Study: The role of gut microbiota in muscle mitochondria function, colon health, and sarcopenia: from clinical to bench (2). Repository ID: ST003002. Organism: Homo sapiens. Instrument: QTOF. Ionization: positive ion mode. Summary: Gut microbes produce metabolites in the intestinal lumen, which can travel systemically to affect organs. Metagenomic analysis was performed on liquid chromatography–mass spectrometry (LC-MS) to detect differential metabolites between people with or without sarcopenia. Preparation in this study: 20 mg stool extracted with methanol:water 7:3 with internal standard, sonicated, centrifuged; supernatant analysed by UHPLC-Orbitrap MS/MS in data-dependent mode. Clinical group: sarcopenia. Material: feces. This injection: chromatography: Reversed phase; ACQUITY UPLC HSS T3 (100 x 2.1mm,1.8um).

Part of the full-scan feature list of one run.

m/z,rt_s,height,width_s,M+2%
103.1,108,2.5e4,3,5
131.0,108,9.0e3,3,-
77.0,108,6.1e3,3,-
107.0,108,5.4e3,4,-
149.1,108,3.4e3,4,-
79.1,108,2.7e3,4,-
91.1,109,2.6e3,3,-
99.0,110,4.8e4,3,-
922.0,111,1.8e5,20,-
354.0,111,3.8e3,21,-
189.1,111,2.6e3,4,-
127.0,111,8.1e3,1,-
127.0,112,1.3e4,2,-
86.1,112,3.6e3,9,-
261.1,113,2.6e3,3,-
171.1,114,6.4e3,3,26
210.1,114,3.9e3,3,-
99.0,114,5.3e4,1,-
281.1,114,2.6e3,5,17
229.2,115,3.4e3,3,-
238.1,116,3.4e3,3,10
277.1,116,2.5e3,3,-
99.0,116,5.4e4,6,-
100.1,117,4.7e4,7,-
157.0,117,3.9e3,73,-
242.1,118,6.3e3,4,-
231.2,119,4.5e3,1,-
231.2,120,1.4e4,4,-
160.1,121,2.6e3,2,-
182.1,121,7.6e3,3,-
217.1,121,6.1e3,3,-
195.1,121,3.3e3,2,-
160.1,122,3.1e3,2,-
242.1,122,1.2e4,2,-
220.1,123,2.4e4,2,1
338.1,124,4.7e5,1,-
354.2,124,4.3e3,3,8
99.0,124,5.2e4,3,-
338.1,126,7.1e5,6,10
259.1,126,1.1e5,6,5
189.0,126,7.6e4,6,6
675.1,126,7.7e3,4,20
360.0,126,7.4e3,4,12
155.0,126,7.4e3,7,-
260.1,126,6.8e3,5,-
71.1,126,2.6e3,4,-
231.2,130,2.9e4,3,-
224.1,130,2.9e3,4,-
173.2,131,8.0e3,3,6
174.1,131,4.7e3,5,-
196.1,132,3.3e4,1,-
95.1,132,3.7e3,4,-
112.1,133,2.5e3,4,-
99.0,133,5.2e4,4,-
237.1,134,3.8e3,3,-
273.2,134,3.5e3,3,-
282.1,136,2.6e3,3,-
209.1,136,1.3e4,2,-
229.2,136,3.9e3,7,-
128.1,136,3.0e3,2,-
187.1,137,4.6e4,3,-
145.1,137,8.4e3,3,-
86.1,137,5.0e3,4,-
259.2,137,6.6e3,3,-
275.1,138,2.6e3,3,-
229.2,139,4.3e3,5,-
266.1,140,3.5e3,3,-
339.0,141,7.3e3,3,-
210.1,141,6.2e3,3,-
192.1,141,5.5e3,4,-
193.1,141,3.4e3,3,-
188.1,143,3.1e4,3,-
261.1,143,2.2e4,2,-
205.1,143,1.8e4,3,-
239.1,143,1.4e4,2,-
231.2,143,4.3e3,2,-
425.2,143,2.4e3,5,-
200.0,144,2.5e3,2,-
420.3,145,5.2e3,3,-
200.0,146,1.2e4,2,26
154.0,146,8.7e3,3,-
156.0,146,2.7e3,3,-
99.0,148,4.4e4,10,-
187.2,150,1.5e4,3,-
86.1,150,2.5e3,5,-
100.1,152,4.2e3,3,-
364.1,153,8.9e3,3,9
230.1,153,6.5e3,3,-
265.2,154,2.9e3,3,-
157.0,154,3.0e3,8,-
268.2,156,1.9e4,3,-
922.0,157,1.6e5,3,-
245.2,157,7.3e3,3,-
207.1,157,3.7e3,2,-
319.1,157,3.4e3,3,-
159.0,157,2.6e3,5,-
285.1,158,5.3e3,2,13
922.0,160,1.6e5,84,-
305.2,160,3.3e4,2,2
300.2,160,1.7e4,3,-
283.2,160,1.4e4,3,3
421.2,160,5.7e3,4,-
321.1,160,2.9e3,3,-
99.0,161,4.2e4,2,-
248.1,161,1.0e4,3,-
101.9,161,2.5e3,117,-
201.2,163,2.7e4,2,-
223.1,163,7.4e3,2,-
145.1,163,3.1e3,3,-
86.1,163,2.6e3,4,-
99.0,163,4.2e4,2,-
157.0,164,3.0e3,9,-
114.1,165,3.0e3,2,-
245.2,166,9.2e3,3,-
114.1,166,2.7e3,2,-
438.2,167,3.6e3,3,-
144.1,168,7.5e3,3,-
157.0,168,2.5e3,3,-
298.1,169,5.6e3,3,-
99.0,170,4.0e4,11,-
229.1,170,4.7e3,4,-
130.2,170,3.7e3,3,-
363.2,171,2.7e3,2,-
344.2,172,4.1e3,3,-
157.0,172,2.4e3,3,-
221.2,172,1.5e4,3,-
247.1,172,1.5e4,3,-
188.1,172,5.5e3,3,-
344.2,173,3.1e4,2,-
349.2,173,2.1e4,2,2
327.2,173,6.3e3,3,-
365.2,173,2.7e3,3,-
360.2,173,2.7e3,5,-
278.2,174,3.6e3,3,-
293.2,174,3.0e3,3,-
157.0,175,2.7e3,66,-
340.2,175,7.3e3,1,-
234.1,175,2.8e3,2,-
188.1,176,2.5e3,4,-
541.3,177,4.9e3,3,-
99.0,178,3.6e4,4,-
195.1,180,2.6e3,2,-
433.2,181,3.8e3,3,-
269.1,181,3.7e3,3,-
428.2,181,2.7e3,3,-
110.1,182,1.3e4,3,-
229.1,184,7.3e3,3,-
185.1,184,5.4e3,3,-
371.2,184,5.1e3,1,7
388.3,185,7.5e4,2,1
393.2,185,3.6e4,3,2
231.1,185,8.7e3,3,-
409.2,185,5.0e3,3,-
158.1,185,4.3e3,3,-
147.1,186,2.7e3,3,-
99.0,187,3.3e4,2,-
183.1,187,2.7e3,11,-
99.0,188,3.3e4,12,-
387.2,189,3.7e3,2,-
477.2,191,1.3e4,3,-
472.3,191,1.3e4,3,3
252.1,191,3.5e3,3,-
446.3,194,2.5e3,3,-
453.2,194,1.0e4,2,-
432.3,195,1.7e5,2,1
437.2,195,7.1e4,2,2
415.3,195,6.4e3,2,-
274.1,196,2.5e3,4,-
235.2,199,8.6e5,2,1
86.1,199,3.9e4,5,-
257.2,199,4.9e3,3,-
516.3,200,3.5e4,3,3
521.3,200,3.5e4,3,2
476.3,203,2.8e5,3,2
481.3,203,1.2e5,3,2
497.2,203,1.6e4,3,-
459.3,203,4.6e3,3,-
99.0,204,2.6e4,2,-
252.2,205,1.1e4,3,-
183.1,205,2.9e3,4,-
451.2,207,8.6e3,3,5
577.2,207,7.4e3,2,7
560.3,208,9.7e4,3,2
581.3,208,4.5e3,3,10
565.3,208,6.1e4,2,2
521.2,209,2.5e3,3,-
520.3,211,3.4e5,2,2
525.3,211,1.3e5,2,2
541.3,211,2.0e4,2,-
503.3,211,2.9e3,2,-
534.3,211,2.7e3,3,-
146.1,212,3.0e3,3,-
604.4,215,1.6e5,2,2
609.3,215,8.2e4,2,2
625.3,215,6.8e3,2,8
560.3,216,3.7e3,3,-
564.4,218,3.7e5,3,3
569.3,218,1.5e5,3,2
99.0,218,2.6e4,2,-
585.3,218,2.2e4,3,6
578.3,218,2.5e3,2,-
99.0,219,2.4e4,2,-
549.2,220,1.6e5,3,4
523.2,220,7.7e3,3,5
170.1,220,2.9e3,3,-
648.4,221,1.8e5,3,3
653.3,221,8.3e4,2,3
669.3,221,8.5e3,3,8
99.0,221,2.4e4,2,-
547.2,222,5.0e3,3,-
604.4,222,4.0e3,3,-
608.4,223,3.4e5,2,3
613.3,223,1.3e5,2,2
629.3,223,2.0e4,2,7
324.2,225,1.5e4,3,-
692.4,227,1.8e5,2,3
697.4,227,7.5e4,2,3
713.3,227,7.7e3,2,9
648.4,229,4.1e3,3,-
337.7,229,2.7e3,2,-
652.4,229,2.8e5,3,3
657.4,229,9.1e4,3,3
673.3,229,1.5e4,3,7
621.3,229,1.3e4,4,6
736.4,232,1.3e5,2,4
741.4,232,5.2e4,2,4
757.4,232,5.7e3,3,11
379.7,232,4.3e3,2,-
377.2,232,3.9e3,3,17
498.8,233,4.6e3,4,-
496.3,233,4.5e3,4,-
974.6,233,4.0e3,4,11
696.4,234,2.1e5,2,3
701.4,234,6.4e4,2,3
717.4,234,1.1e4,2,8
359.7,234,5.7e3,2,-
357.2,234,5.2e3,3,19
692.4,234,3.5e3,3,-
362.2,234,3.0e3,3,-
348.7,234,2.5e3,3,-
780.5,237,8.3e4,3,4
785.4,237,3.1e4,3,4
1018.6,237,6.8e3,3,9
401.7,237,5.3e3,3,-
399.2,237,5.1e3,3,-
518.8,237,4.5e3,4,-
801.4,237,3.8e3,3,12
1023.6,237,3.3e3,4,13
523.3,237,2.6e3,4,-
99.0,237,2.0e4,3,-
518.3,237,1.0e4,3,-
520.8,237,9.2e3,3,-
521.3,237,4.0e3,4,-
740.5,239,1.3e5,3,4
745.4,239,3.2e4,3,4
379.2,239,6.3e3,3,9
381.7,239,5.4e3,2,-
761.4,239,4.9e3,3,11
736.4,239,2.8e3,3,-
379.8,239,2.7e3,1,-
540.3,240,1.6e4,4,2
1062.6,240,1.4e4,3,9
542.8,240,1.3e4,4,-
540.8,240,7.5e3,4,-
1067.6,240,6.5e3,3,10
543.3,241,6.5e3,4,-
545.3,241,3.2e3,4,-
824.5,241,5.4e4,3,5
829.4,241,1.7e4,3,6
421.3,241,5.4e3,3,-
423.7,241,5.2e3,3,-
547.2,242,4.4e3,3,-
577.3,243,3.0e4,3,5
562.3,243,2.8e4,3,2
564.8,243,2.4e4,3,-
562.8,243,1.3e4,4,-
565.3,243,1.1e4,4,-
567.3,243,4.8e3,4,-
572.8,243,2.9e3,4,-
567.8,243,2.6e3,3,-
922.0,244,1.2e5,7,-
784.5,244,5.9e4,2,2
789.4,244,1.5e4,2,5
401.3,244,6.0e3,3,-
805.4,244,2.7e3,3,-
146.1,244,6.5e3,3,-
549.2,244,6.2e3,3,-
868.5,245,2.8e4,2,5
873.5,245,8.6e3,2,7
443.3,245,4.8e3,3,-
445.8,245,4.4e3,3,-
584.4,246,3.6e4,4,1
584.9,246,1.6e4,4,-
461.2,246,5.7e3,3,-
589.3,246,5.7e3,4,-
586.8,247,2.8e4,4,-
587.3,247,1.4e4,4,-
594.8,247,4.0e3,4,-
589.8,247,3.2e3,4,-
505.2,247,5.8e4,3,4
243.1,247,3.5e3,3,-
828.5,248,2.9e4,2,4
833.5,248,6.9e3,3,6
423.3,248,3.8e3,3,-
425.8,248,3.2e3,3,-
607.4,248,5.0e3,1,-
650.4,249,1.2e4,2,-
912.5,249,1.0e4,3,8
917.5,249,3.6e3,3,-
465.3,249,3.1e3,3,-
467.8,249,2.7e3,3,-
606.4,250,4.8e4,3,1
608.8,250,4.0e4,3,1
606.9,250,2.2e4,4,-
609.3,250,1.9e4,3,-
611.3,250,6.8e3,4,-
616.8,250,4.9e3,4,-
611.8,250,4.3e3,4,-
617.3,250,2.8e3,4,-
619.3,250,2.5e3,4,-
922.0,250,1.2e5,71,-
533.2,250,9.0e4,3,4
650.9,250,8.0e3,3,-
872.5,252,1.1e4,3,7
445.3,252,3.3e3,3,-
877.5,252,3.1e3,3,-
447.8,252,2.4e3,3,-
628.4,252,5.4e4,3,1
630.9,252,4.5e4,3,1
628.9,252,2.7e4,3,-
631.4,252,2.2e4,3,-
633.3,252,8.6e3,4,-
638.8,252,5.7e3,4,-
633.8,252,4.4e3,4,-
639.3,252,3.7e3,3,-
641.3,252,2.8e3,4,-
547.2,253,2.1e4,3,-
956.6,253,4.0e3,2,-
672.9,253,9.1e3,3,-
694.9,254,4.7e3,2,-
660.9,255,5.7e3,4,-
661.4,255,3.4e3,4,-
650.4,255,5.3e4,3,1
652.9,255,4.4e4,3,1
650.9,255,3.1e4,3,-
653.4,255,2.5e4,3,-
655.4,255,8.4e3,4,-
655.9,255,5.3e3,3,-
916.6,255,4.5e3,2,9
663.3,255,2.6e3,4,-
533.2,258,2.5e5,4,4
672.4,258,4.6e4,4,1
674.9,258,3.9e4,3,1
672.9,258,2.6e4,3,-
675.4,258,2.1e4,3,-
677.4,258,7.6e3,4,-
682.9,258,5.9e3,3,-
677.9,258,4.7e3,4,-
683.4,258,3.5e3,3,-
685.3,258,2.7e3,4,-
716.9,258,7.4e3,3,-
741.9,260,2.6e3,2,-
694.4,260,4.6e4,3,1
696.9,260,3.7e4,3,1
694.9,260,2.6e4,4,-
697.4,260,2.4e4,3,-
699.4,260,7.6e3,4,-
704.9,260,5.2e3,4,-
699.9,260,4.9e3,4,-
705.4,260,3.6e3,4,-
707.4,260,2.7e3,4,-
531.2,261,3.4e3,4,-
619.3,262,1.3e4,6,9
163.1,262,8.7e3,7,-
107.1,262,3.7e3,7,-
261.1,262,3.2e3,7,-
89.1,262,2.9e3,7,-
185.1,262,4.5e4,6,-
719.4,262,2.0e4,4,28
721.9,262,4.5e3,4,-
716.4,263,4.1e4,4,2
718.9,263,3.2e4,4,2
716.9,263,2.5e4,4,-
726.9,263,4.6e3,4,-
727.4,263,3.0e3,4,-
738.9,265,2.8e4,3,-
741.4,265,2.2e4,3,-
743.9,265,4.1e3,3,-
281.0,265,2.7e3,3,-
738.4,265,4.3e4,3,2
740.9,265,3.3e4,3,2
743.4,265,6.8e3,4,-
748.9,265,4.5e3,4,-
749.4,265,3.3e3,3,-
605.3,267,1.3e5,4,4
761.0,267,2.5e4,2,-
760.5,267,3.3e4,3,2
762.9,267,2.6e4,4,2
763.4,267,1.7e4,4,-
765.4,267,5.2e3,4,-
